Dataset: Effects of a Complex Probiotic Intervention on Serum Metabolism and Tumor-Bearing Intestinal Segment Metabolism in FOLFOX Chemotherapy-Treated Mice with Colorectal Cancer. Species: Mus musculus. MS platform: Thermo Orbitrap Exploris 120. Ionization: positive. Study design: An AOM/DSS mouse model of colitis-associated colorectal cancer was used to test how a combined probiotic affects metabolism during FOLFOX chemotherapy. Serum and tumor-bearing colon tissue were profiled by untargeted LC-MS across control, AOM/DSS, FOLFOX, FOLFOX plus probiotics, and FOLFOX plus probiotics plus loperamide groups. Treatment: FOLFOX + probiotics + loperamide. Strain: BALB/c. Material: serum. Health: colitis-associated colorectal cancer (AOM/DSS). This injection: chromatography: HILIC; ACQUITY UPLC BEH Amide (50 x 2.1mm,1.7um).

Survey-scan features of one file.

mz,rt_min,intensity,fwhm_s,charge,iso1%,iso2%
872.557,0.37,6.7e5,3,-,-,-
186.149,0.37,4.7e5,3,-,-,-
1100.787,0.37,4.3e5,3,-,-,-
88.615,0.37,3.6e5,3,-,-,-
877.806,0.37,3.5e5,3,-,-,-
87.055,0.37,3.1e5,3,-,-,-
349.201,0.38,7.8e5,3,-,-,-
90.091,0.38,6.6e5,6,-,-,-
193.143,0.38,5.0e5,3,-,-,-
109.101,0.38,4.8e5,4,-,-,-
610.183,0.38,4.5e5,12,-,-,-
132.102,0.38,3.8e5,13,-,-,-
702.214,0.38,3.5e5,4,-,-,-
72.081,0.38,3.2e5,11,-,-,-
191.081,0.39,3.4e6,3,-,-,-
86.096,0.39,1.5e6,3,-,-,-
298.222,0.39,1.5e6,5,-,-,-
356.264,0.39,1.2e6,5,-,-,-
137.071,0.39,1.1e6,3,-,-,-
339.238,0.39,9.6e5,5,-,-,-
99.092,0.39,9.5e5,15,-,-,-
114.066,0.39,9.2e5,6,-,-,-
144.081,0.39,9.1e5,3,-,-,-
381.311,0.39,7.5e5,3,-,-,-
316.144,0.39,7.3e5,3,-,-,-
303.178,0.39,6.9e5,3,-,-,-
154.065,0.39,6.1e5,3,-,-,-
446.399,0.39,5.4e5,6,-,-,-
294.243,0.39,4.8e5,5,-,-,-
99.055,0.39,4.6e5,9,-,-,-
430.376,0.39,4.4e5,6,-,-,-
366.227,0.39,3.6e5,3,-,-,-
217.180,0.39,3.5e5,3,-,-,-
144.982,0.39,3.2e5,10,-,-,-
684.203,0.39,3.1e5,3,-,-,-
584.473,0.39,3.0e5,11,-,-,-
628.499,0.39,2.9e5,9,-,-,-
366.336,0.39,2.7e5,4,-,-,-
342.249,0.40,2.0e6,3,-,-,-
179.128,0.40,1.5e6,2,-,-,-
245.136,0.40,1.4e6,5,-,-,-
297.242,0.40,1.4e6,3,-,-,-
146.060,0.40,1.2e6,3,-,-,-
170.073,0.40,1.0e6,3,-,-,-
157.076,0.40,1.0e6,4,-,-,-
220.108,0.40,9.6e5,5,-,-,-
168.069,0.40,9.2e5,5,-,-,-
159.092,0.40,7.6e5,3,-,-,-
103.075,0.40,7.1e5,3,-,-,-
148.039,0.40,7.1e5,3,-,-,-
187.087,0.40,6.7e5,4,-,-,-
147.102,0.40,4.4e5,4,-,-,-
614.484,0.40,4.1e5,9,-,-,-
156.068,0.40,3.6e5,3,-,-,-
104.071,0.40,3.0e5,10,-,-,-
95.086,0.40,2.4e5,3,-,-,-
364.285,0.41,3.4e6,2,-,-,-
740.522,0.41,3.4e6,2,-,-,-
299.201,0.41,3.3e6,3,-,-,-
189.148,0.41,3.3e6,2,-,-,-
233.128,0.41,2.7e6,2,-,-,-
284.207,0.41,2.4e6,3,-,-,-
172.063,0.41,2.4e6,3,-,-,-
716.523,0.41,2.1e6,3,-,-,-
329.248,0.41,2.1e6,3,-,-,-
187.144,0.41,2.0e6,4,-,-,-
742.537,0.41,1.5e6,3,-,-,-
88.076,0.41,1.4e6,13,-,-,-
718.538,0.41,1.2e6,5,-,-,-
219.076,0.41,1.2e6,4,-,-,-
114.091,0.41,1.0e6,3,-,-,-
172.088,0.41,9.2e5,4,-,-,-
149.071,0.41,5.7e5,3,-,-,-
292.227,0.41,3.1e5,4,-,-,-
277.216,0.42,3.3e6,2,-,-,-
295.227,0.42,3.2e6,3,-,-,-
221.092,0.42,2.8e6,4,-,-,-
285.221,0.42,2.4e6,3,-,-,-
328.234,0.42,2.2e6,5,-,-,-
231.120,0.42,2.0e6,4,-,-,-
305.248,0.42,1.2e6,2,-,-,-
293.211,0.42,1.2e6,3,-,-,-
165.112,0.42,1.1e6,3,-,-,-
351.216,0.42,7.9e5,4,-,-,-
185.071,0.42,7.4e5,7,-,-,-
233.092,0.42,6.3e5,8,-,-,-
333.206,0.42,6.2e5,5,-,-,-
329.139,0.42,4.9e5,3,-,-,-
526.431,0.42,3.3e5,9,-,-,-
125.071,0.42,3.2e5,9,-,-,-
100.076,0.43,3.4e6,3,-,-,-
902.575,0.43,2.5e6,3,1,53,-
253.165,0.43,2.2e6,3,-,-,-
325.145,0.43,1.5e6,3,-,-,-
270.191,0.43,9.2e5,3,-,-,-
380.280,0.43,7.3e5,3,-,-,-
179.107,0.43,5.1e5,3,-,-,-
102.128,0.45,3.3e6,15,-,-,-
281.175,0.45,2.4e6,2,-,-,-
768.552,0.45,1.9e6,8,-,-,-
